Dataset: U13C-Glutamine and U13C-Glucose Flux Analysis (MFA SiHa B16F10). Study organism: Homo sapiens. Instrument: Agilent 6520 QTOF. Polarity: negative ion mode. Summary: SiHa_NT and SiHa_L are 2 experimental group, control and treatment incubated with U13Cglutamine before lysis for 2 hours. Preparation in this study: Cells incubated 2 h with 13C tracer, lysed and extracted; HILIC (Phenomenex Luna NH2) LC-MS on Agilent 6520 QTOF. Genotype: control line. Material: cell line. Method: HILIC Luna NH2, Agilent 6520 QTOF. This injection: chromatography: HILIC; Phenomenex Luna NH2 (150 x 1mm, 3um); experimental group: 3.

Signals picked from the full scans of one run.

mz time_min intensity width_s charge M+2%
171.140 0.16 1.0e3 11 - -
334.143 0.21 1.1e3 59 - -
396.859 0.24 1.4e3 8 1 -
275.105 0.27 1.7e3 13 - -
254.959 0.36 1.0e3 23 - -
253.018 0.51 1.7e3 75 - -
288.909 0.54 1.4e3 50 - -
233.047 0.56 2.2e3 9 - -
171.140 0.57 1.2e3 8 - -
249.031 0.61 2.1e3 8 - -
266.150 0.61 1.1e3 65 - -
192.069 0.64 1.3e3 28 - -
290.061 0.84 1.3e3 10 - -
234.920 0.84 1.2e3 9 - -
327.025 0.91 1.1e3 11 - -
326.030 0.92 1.3e3 7 - -
286.100 0.92 1.1e3 32 - -
209.067 0.97 1.1e3 37 - -
465.165 1.01 1.8e3 18 - -
332.270 1.01 1.3e3 77 - -
233.923 1.09 1.1e3 40 - -
132.936 1.16 1.0e3 88 - -
254.905 1.17 1.2e3 21 - -
345.090 1.21 1.1e3 19 - -
249.032 1.22 2.4e3 37 - -
465.159 1.24 1.9e3 28 - -
234.922 1.26 1.2e3 29 - -
352.856 1.26 1.2e3 80 - -
288.907 1.32 1.4e3 9 - -
274.052 1.37 1.0e3 14 - -
93.035 1.39 1.2e3 93 - -
254.902 1.41 1.0e3 14 - -
337.901 1.42 1.0e3 7 - -
335.902 1.44 1.0e3 74 - -
392.290 1.46 2.8e3 109 - -
261.056 1.46 1.2e3 63 - -
274.056 1.52 1.0e3 13 - -
253.020 1.57 1.6e3 20 1 -
291.096 1.57 1.0e3 24 - -
406.158 1.59 2.1e3 67 - -
442.135 1.59 1.4e3 97 - -
288.908 1.59 1.3e3 41 - -
318.147 1.59 1.3e3 67 - -
261.059 1.59 1.2e3 11 - -
407.153 1.59 1.1e3 17 - -
358.879 1.59 1.0e3 98 - -
192.067 1.59 1.0e3 10 - -
286.100 1.59 1.0e3 20 - -
249.033 1.61 2.5e3 22 - -
325.031 1.61 1.8e3 18 - -
254.907 1.61 1.0e3 12 - -
209.068 1.62 1.3e3 31 - -
94.981 1.62 1.2e3 30 - -
266.150 1.66 1.3e3 26 - -
272.104 1.66 1.2e3 19 - -
234.922 1.67 1.1e3 12 - -
465.160 1.72 1.8e3 17 - -
635.207 1.74 1.2e3 55 - -
393.287 1.74 1.0e3 15 - -
263.006 1.76 1.7e3 18 - -
272.101 1.82 1.2e3 19 - -
261.056 1.84 1.4e3 17 - -
209.070 1.84 1.0e3 13 - -
235.181 1.86 1.3e3 31 - -
254.904 1.87 1.0e3 24 - -
233.046 1.92 2.8e3 78 - -
291.101 1.96 1.8e3 19 - -
138.940 1.96 1.5e3 26 - -
202.054 1.96 1.5e3 19 - -
276.103 1.96 1.2e3 8 - -
489.288 1.96 1.2e3 10 - -
188.939 1.96 1.1e3 13 - -
250.073 1.96 1.1e3 22 - -
232.062 1.96 1.0e3 10 - -
345.090 1.97 2.8e3 19 1 -
275.106 1.97 2.5e3 32 - -
174.059 1.97 2.2e3 35 - -
285.045 1.97 2.0e3 119 - -
192.069 1.97 1.8e3 30 - -
233.924 1.97 1.6e3 26 - -
277.121 1.97 1.2e3 9 - -
234.079 1.97 1.2e3 16 - -
276.050 1.97 1.0e3 16 - -
177.041 1.99 2.7e3 28 - -
249.036 1.99 2.6e3 12 - -
274.053 1.99 2.2e3 23 - -
326.031 1.99 2.0e3 57 - -
318.148 1.99 1.7e3 25 - -
388.133 1.99 1.6e3 21 - -
288.067 1.99 1.5e3 15 - -
334.141 1.99 1.4e3 38 - -
347.096 1.99 1.2e3 18 - -
404.230 1.99 1.0e3 15 - -
331.101 2.01 1.7e3 7 - -
447.270 2.01 1.6e3 15 - -
339.034 2.01 1.1e3 25 - -
448.260 2.01 1.1e3 10 - -
175.163 2.01 1.0e3 14 - -
353.143 2.01 1.0e3 13 - -
581.359 2.02 1.5e3 5 - -
416.266 2.02 1.4e3 10 - -
310.900 2.02 1.1e3 77 - -
196.995 2.04 1.1e3 18 - -
390.130 2.04 1.0e3 14 - -
253.020 2.06 2.9e3 17 - -
254.959 2.06 1.7e3 23 - -
234.923 2.06 1.4e3 22 - -
325.020 2.07 3.1e3 18 - -
607.372 2.07 1.2e3 31 - -
373.123 2.07 1.1e3 10 - -
325.024 2.11 2.8e3 24 - -
122.968 2.11 1.4e3 27 - -
176.982 2.12 2.7e3 36 - -
389.121 2.12 1.5e3 19 - -
61.989 2.12 1.4e3 20 - -
491.284 2.12 1.1e3 20 - -
233.049 2.14 2.0e3 13 - -
432.259 2.14 1.8e3 30 - -
254.907 2.14 1.1e3 35 - -
263.099 2.16 1.9e3 18 - -
304.063 2.16 1.7e3 24 - -
431.221 2.16 1.3e3 11 - -
361.189 2.16 1.3e3 35 - -
326.028 2.17 1.6e3 6 - -
210.922 2.17 1.1e3 9 - -
417.072 2.19 3.4e3 5 - -
389.132 2.19 1.2e3 11 - -
329.095 2.19 1.1e3 29 - -
584.357 2.21 3.4e3 20 - -
433.289 2.21 1.8e3 33 - -
695.314 2.22 1.7e3 21 - -
261.127 2.22 1.4e3 32 - -
345.100 2.22 1.2e3 9 - -
558.331 2.22 1.1e3 21 - -
435.258 2.24 2.3e3 26 - -
461.290 2.26 1.7e3 13 - -
448.266 2.26 1.2e3 26 - -
526.311 2.27 1.2e3 22 - -
530.304 2.27 1.1e3 5 - -
540.328 2.27 1.0e3 22 - -
450.348 2.29 2.3e3 26 - -
168.962 2.29 1.8e3 31 - -
263.095 2.29 1.5e3 19 - -
604.334 2.29 1.3e3 12 1 -
249.035 2.29 1.2e3 7 - -
459.289 2.29 1.1e3 10 - -
343.170 2.31 3.8e3 27 - -
628.349 2.31 1.2e3 27 - -
219.175 2.32 2.9e3 27 - -
568.355 2.32 1.3e3 10 - -
425.302 2.32 1.2e3 24 - -
443.136 2.32 1.0e3 11 - -
281.106 2.32 1.0e3 33 - -
457.234 2.32 1.0e3 11 - -
416.285 2.34 1.9e3 11 - -
390.317 2.34 1.9e3 8 - -
478.364 2.34 1.7e3 11 - -
437.275 2.34 1.6e3 17 - -
494.310 2.34 1.3e3 31 - -
179.055 2.34 1.0e3 16 - -
452.354 2.36 2.0e3 27 - -
476.362 2.36 1.6e3 18 - -
388.152 2.36 1.1e3 6 - -
553.328 2.36 1.1e3 21 - -
199.094 2.37 2.3e3 10 - -
418.329 2.37 2.2e3 11 - -
461.356 2.37 1.5e3 4 - -
344.171 2.37 1.2e3 25 - -
315.290 2.39 2.8e3 17 1 -
413.198 2.39 1.9e3 27 - -
89.038 2.39 1.2e3 6 - -
281.248 2.41 3.0e3 30 1 -
256.059 2.41 1.5e3 23 - -
635.212 2.42 1.1e3 12 1 57
256.235 2.42 1.1e3 10 - -
341.305 2.44 2.5e3 18 1 -
150.933 2.44 2.2e3 31 - -
152.930 2.44 1.6e3 25 - -
390.323 2.46 1.9e3 5 - -
329.287 2.46 1.7e3 19 - -
199.091 2.49 2.5e3 40 - -
461.358 2.49 2.2e3 8 1 -
345.283 2.49 1.7e3 22 - -
684.589 2.49 1.4e3 11 - -
635.205 2.49 1.1e3 38 - -
401.326 2.51 3.3e3 22 1 -
343.320 2.51 2.5e3 13 - -
403.336 2.51 2.1e3 14 - -
793.307 2.51 1.3e3 21 1 -
123.011 2.51 1.3e3 20 - -
241.057 2.51 1.3e3 13 - -
684.596 2.51 1.3e3 20 - -
178.087 2.52 3.4e3 22 - -
677.549 2.52 2.7e3 19 1 68
405.302 2.52 2.4e3 23 - -
259.112 2.52 1.8e3 30 - -
185.077 2.52 1.6e3 13 - -
386.818 2.52 1.3e3 15 - -
880.026 2.52 1.1e3 13 - -
653.529 2.52 1.0e3 12 1 -
